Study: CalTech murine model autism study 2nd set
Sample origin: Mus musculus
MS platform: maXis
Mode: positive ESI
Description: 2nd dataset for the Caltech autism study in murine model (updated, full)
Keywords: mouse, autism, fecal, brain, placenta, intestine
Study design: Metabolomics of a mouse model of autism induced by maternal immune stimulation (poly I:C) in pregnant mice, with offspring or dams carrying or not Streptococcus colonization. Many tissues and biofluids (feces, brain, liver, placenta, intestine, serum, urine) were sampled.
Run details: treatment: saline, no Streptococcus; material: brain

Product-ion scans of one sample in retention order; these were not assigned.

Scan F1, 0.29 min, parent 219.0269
219.027 100
209.021 22
202.021 39
201.092 30
179.013 20
160.997 20
159.062 22
158.088 30
156.886 31
150.971 34
144.033 27
136.074 20
130.024 29
128.030 24
116.060 28
114.068 16
104.993 42
104.106 29
86.096 52
85.025 42

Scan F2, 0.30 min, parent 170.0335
170.033 100
153.023 1
152.022 17
151.983 1
151.050 5
135.021 2
128.009 1
124.086 3
107.960 1

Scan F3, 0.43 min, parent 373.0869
371.146 5
371.030 6
348.179 5
348.074 4
324.058 5
317.043 6
308.047 4
307.096 5
277.056 5
276.162 4
253.137 5
253.015 5
242.102 4
224.057 5
200.212 6
199.960 5
199.044 8
198.038 100
188.071 5
147.137 4
137.048 17
132.103 11
130.054 7
127.051 4
102.056 5
84.046 5

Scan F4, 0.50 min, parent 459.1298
409.081 15
361.065 7
361.010 7
357.092 12
355.076 40
320.037 6
307.082 19
306.110 6
305.099 27
269.055 6
268.106 17
266.031 7
259.095 6
257.078 11
245.073 6
243.047 11
237.020 10
233.829 7
232.052 7
231.047 85
213.007 6
211.019 14
199.072 16
189.013 13
185.038 7
179.053 6
177.036 29
162.017 9
158.047 17
155.083 11
149.066 9
148.061 100
137.043 24
136.063 23
133.082 9
130.049 20

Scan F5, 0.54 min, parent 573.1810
270.094 6
269.089 29
268.105 28
137.046 100
136.062 25

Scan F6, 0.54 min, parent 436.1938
305.099 69
287.080 6
269.085 15
260.100 4
242.080 4
232.130 5
215.105 4
166.086 4
159.050 5
158.047 11
149.064 6
148.061 100
137.047 61
132.104 14
130.051 23
102.053 5
88.041 12
86.093 8

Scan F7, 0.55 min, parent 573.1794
270.093 6
269.089 37
268.105 34
138.050 9
137.046 100
136.062 32

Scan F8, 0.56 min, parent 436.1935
344.009 6
337.819 5
334.049 5
326.055 4
324.996 5
308.096 7
305.097 86
269.087 19
268.106 7
264.091 5
255.058 5
245.048 6
244.939 6
232.137 12
224.050 6
221.031 5
218.017 5
185.055 4
158.042 12
157.067 5
149.068 6
148.061 95
139.048 5
138.049 4
137.954 7
137.047 100
137.024 5
136.042 10
133.100 5
133.015 4
132.102 16
130.045 16
111.046 5
102.056 5

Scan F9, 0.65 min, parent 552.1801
284.101 63
153.057 9
152.057 100
137.047 10

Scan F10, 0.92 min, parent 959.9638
959.965 100
957.996 31
956.931 8
922.018 28
879.912 9
870.848 10
864.968 8
832.482 10
826.473 9
810.341 13
805.983 9
805.884 10
805.430 7
798.461 9
792.356 8
762.387 10
755.958 9
753.280 7
715.265 10
713.924 15
659.910 10
617.873 8
598.881 12
545.948 10
499.957 9
499.070 7
495.972 14
487.030 9
459.387 11
430.866 12
418.905 10
327.080 10
289.088 11
259.124 10
250.099 10
221.089 10

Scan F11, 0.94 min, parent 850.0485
850.054 20
809.996 5
809.074 4
809.004 21
808.000 100
807.833 5
739.022 5
675.980 14
675.894 5
666.013 4
640.587 5
563.953 4
558.439 4
543.968 5
357.951 6
256.966 6
152.059 6

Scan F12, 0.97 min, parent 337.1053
329.970 50
329.675 98
321.165 54
321.068 44
308.985 28
303.155 46
302.147 89
298.996 33
291.068 63
282.971 46
276.157 41
270.928 37
267.043 67
263.113 74
252.915 26
246.021 43
215.142 52
201.122 33
180.014 28
174.991 43
164.985 26
155.994 52
145.093 100
134.042 37
129.941 44
129.100 37
122.058 63
112.035 48
110.977 37
84.075 56

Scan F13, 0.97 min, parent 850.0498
850.050 25
809.990 4
809.007 14
808.002 100
807.904 7
694.038 4
675.974 11
668.461 4
665.798 5
661.646 4
635.975 5
582.864 4
563.969 8
470.822 4
359.948 5
328.966 5
267.996 7
266.972 4
245.934 4

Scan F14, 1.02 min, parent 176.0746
176.076 100
166.983 7
160.060 12
159.048 32
158.100 9
158.058 11
158.001 10
146.997 9
143.066 13
142.957 9
140.020 6
135.074 7
135.029 11
132.022 10
130.029 7
87.029 9
84.038 6

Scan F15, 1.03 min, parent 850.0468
850.043 65
810.005 11
808.993 23
807.996 100
807.926 5
785.323 6
775.340 5
724.923 5
683.510 5
683.309 5
675.979 17
672.856 6
662.586 6
633.119 5
621.861 5
563.980 7
554.032 5
552.003 5
543.960 7
535.344 6
469.971 5
467.054 5
451.949 9
431.955 6
403.933 5
319.934 5
319.873 5
317.952 8
245.932 14
228.917 8
227.958 5
181.158 6
178.855 6
175.993 4
164.957 6
136.065 5

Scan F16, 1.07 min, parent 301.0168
301.017 40
299.132 8
294.002 7
283.275 20
282.072 7
280.008 8
276.059 7
268.901 10
256.296 12
254.043 10
245.947 7
245.221 9
245.135 7
231.128 11
231.101 8
223.054 17
221.059 100
219.044 9
217.030 9
206.892 14
205.161 7
205.132 7
205.035 8
201.008 8
186.093 29
185.083 27
170.914 12
163.080 8
163.036 8
152.103 10
144.070 8
144.054 8
140.068 8
136.063 8
106.055 16
86.097 11

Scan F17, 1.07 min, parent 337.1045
337.104 100
335.153 8
330.659 8
323.032 12
319.284 8
314.975 6
297.057 7
295.044 7
290.112 7
289.009 13
285.070 8
270.937 10
265.006 11
257.047 7
256.116 6
251.113 12
250.944 8
246.007 7
244.974 6
226.970 10
220.122 16
219.082 7
211.032 12
198.239 6
190.963 10
188.134 12
184.093 10
184.066 10
181.102 12
177.000 6
160.985 7
155.073 12
142.086 12
131.929 17
127.056 7
120.084 11

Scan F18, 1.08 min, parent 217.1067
217.108 100
211.012 15
207.019 10
201.154 14
200.093 11
199.113 11
195.965 7
194.007 7
193.007 20
191.020 10
188.036 7
184.061 14
183.016 8
175.117 7
174.995 12
174.021 6
150.014 7
146.107 8
143.108 5
130.050 19
129.106 11
116.061 11
115.090 11
84.958 11

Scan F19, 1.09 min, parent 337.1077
337.104 100
335.120 10
319.281 9
319.123 16
314.976 16
304.823 13
303.177 9
281.972 15
280.032 12
277.995 12
276.021 14
263.104 12
256.945 9
249.936 8
248.131 21
243.911 17
240.080 20
227.145 17
216.972 9
198.893 9
174.027 12
162.075 10
158.111 12
157.100 10
141.054 16
129.102 10
123.079 15
110.068 14

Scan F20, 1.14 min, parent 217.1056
217.107 100
212.012 7
202.113 12
201.137 9
200.151 5
196.012 6
194.037 6
190.955 9
186.990 7
170.963 6
148.096 7
148.060 14
147.985 7
147.000 9
146.102 8
143.998 7
130.054 8
128.987 5
125.990 6
122.064 9
98.986 8
86.056 12

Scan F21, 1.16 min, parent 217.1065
217.105 100
211.118 7
211.013 4
202.109 5
201.072 7
193.004 11
175.984 5
174.993 6
170.035 8
165.014 8
156.859 5
153.032 7
151.005 6
143.031 10
124.075 8
116.960 7
114.038 6
112.984 7
105.035 6
98.097 8
96.995 5
90.055 7
84.959 7

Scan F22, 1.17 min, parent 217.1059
217.106 100
204.129 6
200.085 6
197.960 6
193.991 3
193.005 4
191.013 4
174.997 4
172.132 4
172.096 5
171.016 4
164.999 4
155.005 4
153.018 7
142.014 8
130.051 11
126.090 4
100.981 5
90.057 4
86.093 5
84.959 4

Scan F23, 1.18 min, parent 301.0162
301.018 27
299.136 4
299.073 5
294.096 5
285.120 5
254.122 5
235.109 5
223.059 23
222.063 26
221.061 100
206.031 5
187.108 5
186.092 28
185.083 6
162.025 4
129.091 4
126.024 5

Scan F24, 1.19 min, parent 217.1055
217.107 100
213.121 5
206.044 6
202.104 6
200.205 6
193.004 5
186.015 6
183.078 5
177.007 5
173.052 6
170.912 8
163.146 8
163.031 7
148.061 12
144.961 4
142.088 5
142.055 11
131.998 5
130.051 7
129.108 6
84.041 6

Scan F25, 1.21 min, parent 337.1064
337.107 100
335.323 5
335.163 4
330.668 4
316.987 3
315.976 4
314.984 4
314.958 6
312.975 6
312.857 6
311.148 5
309.023 5
304.098 5
277.215 4
276.082 7
271.096 6
237.131 7
222.042 6
216.992 6
204.054 5
192.035 5
190.060 12
188.108 4
184.009 6
161.098 6
148.007 8
147.102 8
146.025 5
136.064 8
131.000 5
120.083 5
111.091 5
82.063 6

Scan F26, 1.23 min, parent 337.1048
337.104 100
335.118 25
335.006 7
331.184 8
319.982 18
317.816 15
315.972 8
314.979 22
312.982 10
301.292 9
293.998 9
287.165 9
283.051 10
263.048 9
261.124 8
238.927 13
227.046 9
226.033 8
210.029 12
205.083 9
205.062 10
198.788 12
195.073 7
189.088 8
188.013 8
185.081 7
178.102 7
175.074 8
173.986 7
167.123 10
157.133 14
155.083 9
140.021 9
110.059 8
98.953 10
86.006 9

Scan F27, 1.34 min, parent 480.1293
480.134 100
435.444 8
406.116 9
405.093 21
403.064 7
402.493 8
393.446 7
330.073 8
308.092 10
306.029 7
305.045 55
288.029 11
287.037 10
261.060 9
260.038 8
259.045 14
248.059 7
245.061 10
241.067 9
240.039 10
231.047 24
230.019 7
203.055 19
203.021 13
202.018 30
186.815 8
185.042 9
184.007 38
171.119 7
158.027 8
155.087 9
145.042 12
137.061 10
130.052 33
129.069 9
109.062 7

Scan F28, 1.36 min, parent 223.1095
223.110 83
211.019 11
209.038 11
198.959 10
197.016 9
182.987 10
179.983 11
178.100 9
178.006 16
177.975 11
177.101 47
177.055 14
167.093 10
166.087 100
159.962 36
141.959 13
137.001 15
130.086 7
129.981 11
123.082 14
120.081 37
113.967 11

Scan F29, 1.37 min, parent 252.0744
252.077 100
235.104 9
234.054 8
234.027 9
232.017 5
229.007 13
223.015 9
212.056 9
210.024 8
209.030 11
208.022 6
207.095 10
206.985 7
206.066 16
192.051 39
188.043 8
186.126 11
185.025 9
184.929 9
166.074 12
166.056 9
162.078 40
160.062 7
151.107 12
137.056 10
136.063 9
135.060 12
133.098 13
120.085 17
111.116 12
101.057 10
98.099 10
86.094 14

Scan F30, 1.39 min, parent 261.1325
261.131 100
259.101 4
255.116 3
255.044 5
242.151 3
240.133 3
226.143 3
222.155 4
218.953 4
216.126 2
215.083 3
212.070 4
211.013 3
206.945 4
206.072 3
197.103 3
196.924 3
195.020 3
193.006 8
187.915 5
183.115 5
183.017 5
176.986 3
171.053 4
136.061 5
129.064 3
116.027 5
87.098 3
86.095 12
84.081 3

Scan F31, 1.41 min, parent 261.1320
261.133 100
242.075 4
229.077 3
226.020 7
220.928 4
210.120 3
197.133 3
186.998 2
170.115 3
155.076 3
150.054 3
132.010 3
87.100 6
86.097 13

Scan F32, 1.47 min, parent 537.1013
537.102 51
535.565 11
534.949 7
534.758 8
530.362 7
528.120 7
516.090 7
508.008 38
490.751 10
490.254 8
484.215 7
464.129 11
437.158 16
428.035 34
410.025 7
348.072 12
335.087 12
322.163 7
312.048 8
309.092 7
291.108 7
261.125 8
255.147 12
244.131 12
243.043 7
226.121 6
201.130 10
199.078 12
185.041 10
178.017 6
177.032 30
162.021 7
136.062 100
129.103 13
102.057 13
97.029 7

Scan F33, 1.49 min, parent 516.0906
516.092 94
514.440 18
514.292 14
513.297 14
511.243 16
506.920 18
493.022 15
472.071 14
423.037 13
421.034 13
403.480 15
399.924 13
376.074 13
363.718 14
361.001 14
355.185 15
329.143 14
298.105 16
246.972 13
246.141 13
245.070 13
234.087 13
232.131 17
219.101 15
201.084 13
200.141 14
177.030 16
156.088 14
141.104 18
136.063 100
129.101 26
113.104 13
110.067 24
100.043 16
97.028 24
84.082 14

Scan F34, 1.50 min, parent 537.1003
537.103 53
535.417 5
535.091 6
534.876 7
534.238 6
508.006 33
498.488 5
490.262 6
465.124 5
464.130 8
428.038 31
427.972 6
375.162 5
335.088 7
330.060 7
320.070 5
293.104 10
261.134 6
228.094 5
226.119 5
213.089 5
204.090 5
201.124 8
184.097 6
179.038 6
173.130 9
169.098 5
156.077 13
148.061 9
137.067 10
136.062 100
130.108 6
129.104 12
111.093 6
84.044 10

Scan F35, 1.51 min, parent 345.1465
343.191 15
342.956 12
340.868 17
339.845 17
338.870 14
335.226 19
335.176 15
328.116 13
327.826 18
311.942 13
293.190 14
269.145 13
268.171 15
230.077 13
228.136 14
222.077 13
222.053 21
217.083 20
204.074 13
185.089 17
159.115 12
152.061 13
141.100 18
137.080 14
136.076 100
135.993 15
130.081 14
129.102 21
116.068 15
84.083 15
84.046 32

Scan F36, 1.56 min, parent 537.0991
537.101 100
535.277 16
534.752 15
534.580 18
534.300 23
534.250 28
532.270 17
529.920 20
528.033 17
507.997 69
503.120 17
464.120 20
437.146 20
428.025 19
428.003 26
335.082 22
293.102 21
259.111 17
227.105 16
217.083 17
182.132 20
179.053 18
177.026 15
173.090 32
170.148 18
169.107 15
148.055 18
137.063 28
136.063 95
130.105 23
129.101 63
120.081 26
84.083 26
84.044 27

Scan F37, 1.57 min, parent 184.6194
183.112 9
172.990 8
166.047 8
165.048 9
164.123 8
160.969 12
160.032 7
157.979 6
156.079 6
143.996 10
138.060 9
132.106 44
128.074 11
127.970 8
114.101 5
113.963 6
111.073 8
111.046 7
110.071 100
102.060 8
86.092 13

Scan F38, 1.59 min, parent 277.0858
277.087 100
275.152 5
267.158 5
260.061 9
259.989 6
259.070 16
248.982 8
245.067 6
230.993 7
228.037 10
218.783 7
217.066 5
216.131 7
205.040 6
203.022 5
200.036 9
199.074 8
188.042 8
180.134 8
174.086 5
173.129 7
172.105 8
170.031 10
156.008 5
148.048 6
146.026 15
142.033 30
130.049 9
128.038 7
128.017 12
116.017 7
115.037 6
112.089 8
99.043 10
86.096 20
84.047 6

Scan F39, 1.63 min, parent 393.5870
386.700 4
385.903 5
350.074 5
348.072 62
341.126 7
300.135 4
243.086 13
216.075 6
177.023 4
172.086 8
137.063 8
136.062 100
136.033 4
119.039 5
86.097 11

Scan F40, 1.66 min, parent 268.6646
267.158 16
262.191 11
259.155 10
254.145 12
253.130 71
243.089 7
236.118 9
235.731 7
235.121 15
225.116 12
212.146 9
212.074 13
210.076 8
203.123 8
203.000 6
191.124 9
185.985 8
184.068 9
174.008 8
171.114 11
166.103 11
157.081 20
156.077 100
143.122 21
143.053 9
142.939 6
137.047 9
137.016 8
136.060 7
110.073 10
109.098 9
101.071 7
97.106 11
89.058 10
86.098 14
